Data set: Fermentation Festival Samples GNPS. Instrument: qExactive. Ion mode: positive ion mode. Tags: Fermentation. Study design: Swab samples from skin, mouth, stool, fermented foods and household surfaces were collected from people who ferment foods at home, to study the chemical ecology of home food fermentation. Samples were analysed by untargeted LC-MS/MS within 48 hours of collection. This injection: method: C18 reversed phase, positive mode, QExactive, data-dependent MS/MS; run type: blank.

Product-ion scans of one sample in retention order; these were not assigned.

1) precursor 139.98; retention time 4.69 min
111.9684/6%
114.0892/3%
116.9661/100%
139.9820/70%

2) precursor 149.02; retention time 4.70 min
105.0337/20%
107.0493/2%
107.0862/1%
111.0444/1%
121.0285/24%
121.1012/2%
130.9663/1%
131.0492/4%
149.0232/100%

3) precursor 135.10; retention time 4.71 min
101.9682/4%
105.0701/7%
107.0494/21%
107.0857/100%

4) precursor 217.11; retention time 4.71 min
101.0607/6%
111.0441/59%
129.0546/11%
129.0696/10%
147.0801/6%
155.0701/100%
173.0808/96%
181.1013/8%
193.9471/12%
199.0963/7%

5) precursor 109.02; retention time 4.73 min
107.0497/100%

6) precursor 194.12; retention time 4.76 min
107.0494/2%
108.9612/4%
111.9683/1%
118.9541/2%
124.8545/1%
130.0166/3%
135.0439/39%
136.1119/5%
141.9702/14%
142.9783/7%
146.8283/1%
152.9637/1%
156.9578/2%
170.9729/26%
194.1172/100%

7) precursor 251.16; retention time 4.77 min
119.0260/5%
139.0385/8%
152.0465/11%
195.1010/100%
236.7761/5%
251.1634/88%

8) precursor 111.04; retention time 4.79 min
111.0446/16%
111.0560/14%
111.0806/100%
111.0916/22%

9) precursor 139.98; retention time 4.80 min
111.9685/7%
114.0892/3%
116.9660/100%
139.9819/71%

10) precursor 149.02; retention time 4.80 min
105.0338/20%
107.0495/1%
107.0854/1%
111.0438/2%
115.9703/1%
121.0285/20%
121.0394/3%
121.1011/2%
130.9662/1%
131.0489/3%
149.0232/100%

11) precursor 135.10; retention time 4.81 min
105.0701/8%
107.0492/31%
107.0859/100%
116.0532/5%

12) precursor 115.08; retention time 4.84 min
100.0248/100%
101.0255/43%
102.0219/39%
107.8436/24%
108.9797/25%

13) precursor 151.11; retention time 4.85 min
100.0246/20%
105.0035/6%
107.0858/17%
109.0650/3%
109.1013/4%
110.0089/29%
118.0352/3%
123.1169/2%
128.0193/100%
133.1013/4%
146.0297/11%
151.1116/8%

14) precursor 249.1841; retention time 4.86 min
150.0674/23%
161.0957/100%
193.1219/28%
249.1841/40%

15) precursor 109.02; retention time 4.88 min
109.0651/41%
109.0763/55%
109.1014/100%

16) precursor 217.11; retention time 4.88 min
101.0601/10%
111.0445/66%
129.0547/11%
129.0699/21%
155.0699/100%
168.1672/5%
173.0807/94%
193.9475/6%
199.0961/9%

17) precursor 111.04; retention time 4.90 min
102.9565/100%

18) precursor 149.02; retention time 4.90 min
105.0338/24%
107.0859/1%
111.0445/1%
121.0285/18%
121.1009/2%
130.9665/1%
131.0496/3%
149.0232/100%

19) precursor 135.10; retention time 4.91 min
107.0490/20%
107.0858/100%
124.9050/6%

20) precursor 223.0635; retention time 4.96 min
149.0231/100%
176.9800/47%
177.0541/7%
199.9966/50%
207.0314/11%
209.0094/8%
223.0636/34%

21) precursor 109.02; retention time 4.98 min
109.0651/69%
109.0763/50%
109.1015/100%

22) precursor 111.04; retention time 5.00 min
104.0731/97%
106.0147/100%

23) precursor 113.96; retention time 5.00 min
100.0246/23%
108.9585/15%
113.9638/100%

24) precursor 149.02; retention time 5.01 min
105.0337/19%
107.0494/4%
107.0861/1%
111.0441/2%
121.0286/17%
121.0393/2%
121.0649/1%
121.1011/2%
130.9662/1%
131.0494/3%
149.0231/100%

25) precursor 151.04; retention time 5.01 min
100.0247/19%
105.0034/7%
105.0702/3%
107.0858/16%
109.0648/3%
109.1016/4%
110.0089/21%
113.9641/4%
118.0347/4%
123.0805/2%
123.1168/3%
128.0192/100%
133.1014/3%
146.0297/14%

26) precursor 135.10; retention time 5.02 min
105.0704/5%
107.0492/33%
107.0857/100%

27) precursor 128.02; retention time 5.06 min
100.0248/36%
105.0035/33%
110.0090/23%
118.0349/9%
128.0191/100%

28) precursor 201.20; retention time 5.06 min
110.0220/25%
114.0548/100%
131.9740/41%
137.0602/25%
155.9742/58%
177.9572/32%

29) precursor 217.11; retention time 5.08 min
101.0600/9%
111.0443/51%
115.1556/6%
129.0546/13%
129.0697/8%
155.0699/100%
173.0810/91%
199.0961/7%

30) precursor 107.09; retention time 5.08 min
105.0702/100%
